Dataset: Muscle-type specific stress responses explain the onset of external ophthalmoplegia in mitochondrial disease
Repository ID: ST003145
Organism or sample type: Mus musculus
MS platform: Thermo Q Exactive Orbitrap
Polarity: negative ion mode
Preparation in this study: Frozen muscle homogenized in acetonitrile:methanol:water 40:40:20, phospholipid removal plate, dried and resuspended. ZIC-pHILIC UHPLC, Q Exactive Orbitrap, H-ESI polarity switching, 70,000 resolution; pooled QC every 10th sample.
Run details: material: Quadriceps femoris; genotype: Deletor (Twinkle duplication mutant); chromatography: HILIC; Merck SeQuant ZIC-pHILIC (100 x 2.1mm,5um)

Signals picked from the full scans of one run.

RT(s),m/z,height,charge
1045,60.997,1.7e6,-
1045,101.025,2.7e5,-
1048,60.981,6.9e6,-
1049,61.006,8.1e6,-
1050,59.997,3.6e5,-
1052,89.002,3.9e5,-
1052,143.108,2.9e5,-
1055,60.981,1.6e6,-
1055,91.029,4.8e5,-
1060,78.959,2.3e5,-
1061,59.014,2.8e6,-
1064,60.988,1.8e6,-
1064,120.973,3.9e5,-
1066,59.014,3.0e6,-
1067,121.041,7.3e5,-
1070,59.025,4.2e5,-
1074,101.025,3.2e5,-
1074,237.124,3.1e5,-
1078,61.006,5.7e6,-
1079,60.988,1.3e6,-
1081,60.981,2.6e6,-
1082,61.031,5.0e5,-
1082,120.973,3.1e5,-
1082,59.985,2.7e5,-
1082,74.025,2.4e5,-
1086,91.668,2.0e5,-
1087,60.021,3.4e5,-
1087,136.950,2.1e5,-
1094,59.997,3.2e5,-
1096,85.030,2.8e5,-
1099,89.022,4.1e5,-
1102,60.980,7.5e6,-
1102,143.108,4.1e5,-
1104,60.980,8.1e6,-
1105,103.015,3.6e5,-
1106,237.125,3.0e5,-
1110,78.959,2.5e5,-
1111,61.006,5.7e6,-
1111,74.994,6.7e5,-
1112,90.972,3.0e5,-
1114,61.005,7.4e6,-
1114,101.025,2.6e5,-
1116,116.072,4.4e5,-
1116,143.108,2.9e5,-
1117,89.047,3.6e5,-
1128,103.041,2.7e5,-
1133,85.030,2.1e5,-
1134,89.028,2.7e5,-
1138,101.061,3.5e5,-
1138,74.025,3.3e5,-
1138,62.013,3.1e5,-
1139,101.025,2.9e5,-
1142,59.014,2.8e6,-
1142,59.985,3.8e5,-
1149,61.006,2.8e6,-
1149,61.044,9.2e5,-
1151,103.015,4.0e5,-
1154,59.014,2.8e6,-
1154,237.125,3.7e5,-
1157,60.981,3.2e6,-
1158,59.014,2.7e6,-
1159,60.988,1.8e6,-
1159,78.959,2.3e5,-
1164,103.041,2.8e5,-
1166,143.108,3.1e5,-
1167,135.066,2.9e5,-
1169,59.997,3.4e5,-
1170,115.040,2.4e5,-
1172,60.980,5.5e6,-
1173,59.014,3.2e6,-
1175,60.955,4.7e5,-
1178,103.041,2.3e5,-
1181,94.994,1.3e6,-
1181,101.025,3.6e5,-
1184,90.972,2.1e5,-
1190,101.061,3.7e5,-
1190,89.002,2.9e5,-
1190,136.950,2.0e5,-
1191,60.013,3.0e5,-
1193,59.025,6.2e5,-
1193,89.022,3.3e5,-
1195,120.973,3.7e5,-
1195,114.056,2.8e5,-
1200,85.030,2.6e5,-
1201,103.041,2.2e5,-
1202,75.009,4.2e5,-
1208,101.025,3.3e5,-
1213,59.025,3.5e5,-
1214,237.124,4.0e5,-
1219,60.980,7.8e6,-
1219,61.005,7.8e6,-
1219,59.014,3.1e6,-
1219,91.040,8.5e5,-
1219,89.002,3.0e5,-
1220,90.972,3.0e5,-
1221,62.013,3.3e5,-
1224,60.980,2.7e6,-
1227,84.009,9.3e5,-
1228,89.003,3.3e5,-
1232,115.040,2.2e5,-
